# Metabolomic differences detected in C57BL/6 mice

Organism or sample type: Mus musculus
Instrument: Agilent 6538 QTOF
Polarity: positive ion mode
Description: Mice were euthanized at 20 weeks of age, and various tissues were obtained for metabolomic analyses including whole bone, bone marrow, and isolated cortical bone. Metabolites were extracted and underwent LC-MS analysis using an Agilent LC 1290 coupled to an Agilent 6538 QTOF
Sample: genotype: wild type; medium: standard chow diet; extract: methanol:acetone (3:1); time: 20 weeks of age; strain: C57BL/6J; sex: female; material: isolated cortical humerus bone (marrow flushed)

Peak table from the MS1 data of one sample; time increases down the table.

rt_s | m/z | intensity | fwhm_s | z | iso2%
1403 | 842.843 | 1.1e3 | 22 | - | -
1404 | 120.983 | 5.8e3 | 18 | - | -
1404 | 666.822 | 3.6e3 | 99 | - | -
1404 | 228.954 | 2.5e3 | 20 | - | -
1404 | 268.257 | 2.3e3 | 83 | - | -
1404 | 126.969 | 1.6e3 | 19 | - | -
1404 | 868.831 | 1.6e3 | 31 | - | -
1404 | 165.135 | 1.4e3 | 11 | - | -
1404 | 939.784 | 1.3e3 | 10 | - | -
1404 | 1227.705 | 1.1e3 | 8 | - | -
1406 | 1100.747 | 4.7e3 | 86 | - | -
1406 | 898.784 | 3.2e3 | 84 | - | -
1406 | 447.901 | 2.8e3 | 11 | - | -
1406 | 392.930 | 1.4e3 | 11 | - | -
1406 | 1160.706 | 1.4e3 | 54 | - | -
1406 | 1011.783 | 1.3e3 | 15 | - | -
1406 | 514.879 | 1.1e3 | 15 | - | -
1407 | 786.826 | 2.9e3 | 89 | - | -
1407 | 752.776 | 2.1e3 | 22 | - | -
1407 | 718.835 | 1.8e3 | 20 | - | -
1407 | 311.002 | 1.3e3 | 72 | - | -
1407 | 1116.716 | 1.3e3 | 12 | - | -
1407 | 113.105 | 1.2e3 | 10 | - | -
1407 | 1140.771 | 1.2e3 | 25 | - | -
1409 | 163.125 | 1.5e3 | 34 | - | -
1409 | 1348.720 | 1.5e3 | 14 | - | -
1409 | 745.845 | 1.4e3 | 20 | - | -
1409 | 399.298 | 1.4e3 | 8 | - | -
1409 | 792.758 | 1.3e3 | 8 | - | -
1409 | 1134.735 | 1.2e3 | 45 | - | -
1409 | 1364.657 | 1.2e3 | 16 | - | -
1410 | 259.108 | 2.6e3 | 59 | - | -
1410 | 1210.716 | 2.3e3 | 89 | - | -
1410 | 616.804 | 1.8e3 | 22 | - | -
1410 | 650.852 | 1.2e3 | 14 | - | -
1411 | 298.022 | 2.5e3 | 42 | - | -
1411 | 734.812 | 2.4e3 | 31 | - | -
1411 | 610.902 | 1.7e3 | 68 | - | -
1411 | 161.101 | 1.7e3 | 25 | - | -
1411 | 172.089 | 1.6e3 | 37 | - | -
1411 | 126.973 | 1.6e3 | 18 | - | -
1413 | 938.770 | 3.4e3 | 114 | - | -
1413 | 833.816 | 1.6e3 | 27 | - | -
1413 | 1071.770 | 1.6e3 | 15 | - | -
1413 | 338.337 | 1.5e3 | 33 | - | -
1413 | 190.039 | 1.2e3 | 27 | - | -
1413 | 1330.713 | 1.2e3 | 59 | - | -
1413 | 927.806 | 1.2e3 | 53 | - | -
1413 | 189.134 | 1.2e3 | 38 | - | -
1413 | 421.896 | 1.2e3 | 16 | - | -
1413 | 846.817 | 1.1e3 | 16 | - | -
1413 | 790.821 | 1.1e3 | 15 | - | -
1414 | 107.965 | 4.5e3 | 34 | - | -
1414 | 802.797 | 3.0e3 | 50 | - | -
1414 | 1362.667 | 1.6e3 | 61 | - | -
1414 | 317.116 | 1.5e3 | 14 | - | -
1414 | 867.808 | 1.4e3 | 27 | - | -
1414 | 772.841 | 1.3e3 | 19 | - | -
1414 | 957.791 | 1.2e3 | 5 | - | -
1414 | 650.861 | 1.2e3 | 7 | - | -
1414 | 169.168 | 1.2e3 | 20 | - | -
1415 | 705.573 | 3.3e3 | 93 | - | -
1415 | 1142.730 | 2.8e3 | 86 | - | -
1415 | 761.820 | 2.3e3 | 27 | - | -
1415 | 804.829 | 2.3e3 | 80 | - | -
1415 | 1263.734 | 1.9e3 | 49 | - | -
1415 | 463.296 | 1.6e3 | 31 | - | -
1415 | 240.230 | 1.4e3 | 8 | - | -
1415 | 736.849 | 1.3e3 | 12 | - | -
1415 | 1092.712 | 1.3e3 | 18 | - | -
1415 | 1399.707 | 1.3e3 | 41 | - | -
1415 | 909.792 | 1.1e3 | 15 | - | -
1415 | 1153.764 | 1.1e3 | 37 | - | -
1417 | 626.838 | 3.7e3 | 109 | - | -
1417 | 1058.773 | 2.4e3 | 84 | - | -
1417 | 829.814 | 2.0e3 | 19 | - | -
1417 | 379.907 | 1.8e3 | 23 | - | -
1417 | 1278.704 | 1.5e3 | 94 | - | -
1417 | 881.819 | 1.5e3 | 57 | - | -
1417 | 995.798 | 1.4e3 | 26 | - | -
1417 | 1331.722 | 1.4e3 | 80 | - | -
1417 | 969.777 | 1.3e3 | 16 | - | -
1417 | 1306.703 | 1.3e3 | 83 | - | -
1417 | 856.818 | 1.3e3 | 57 | - | -
1417 | 1029.791 | 1.2e3 | 10 | - | -
1417 | 1389.681 | 1.2e3 | 30 | - | -
1418 | 830.796 | 3.9e3 | 86 | - | -
1418 | 558.852 | 3.5e3 | 113 | - | -
1418 | 231.053 | 2.3e3 | 48 | - | -
1418 | 1043.790 | 2.3e3 | 68 | - | -
1418 | 228.949 | 2.3e3 | 16 | - | -
1418 | 175.118 | 2.2e3 | 10 | - | -
1418 | 1184.715 | 1.7e3 | 68 | - | -
1418 | 557.866 | 1.7e3 | 7 | - | -
1418 | 153.120 | 1.6e3 | 12 | - | -
1418 | 1046.799 | 1.1e3 | 22 | - | -
1419 | 1170.731 | 2.0e3 | 64 | - | -
1419 | 1268.675 | 1.3e3 | 41 | - | -
1419 | 708.791 | 1.2e3 | 14 | - | -
1419 | 1118.750 | 1.1e3 | 14 | - | -
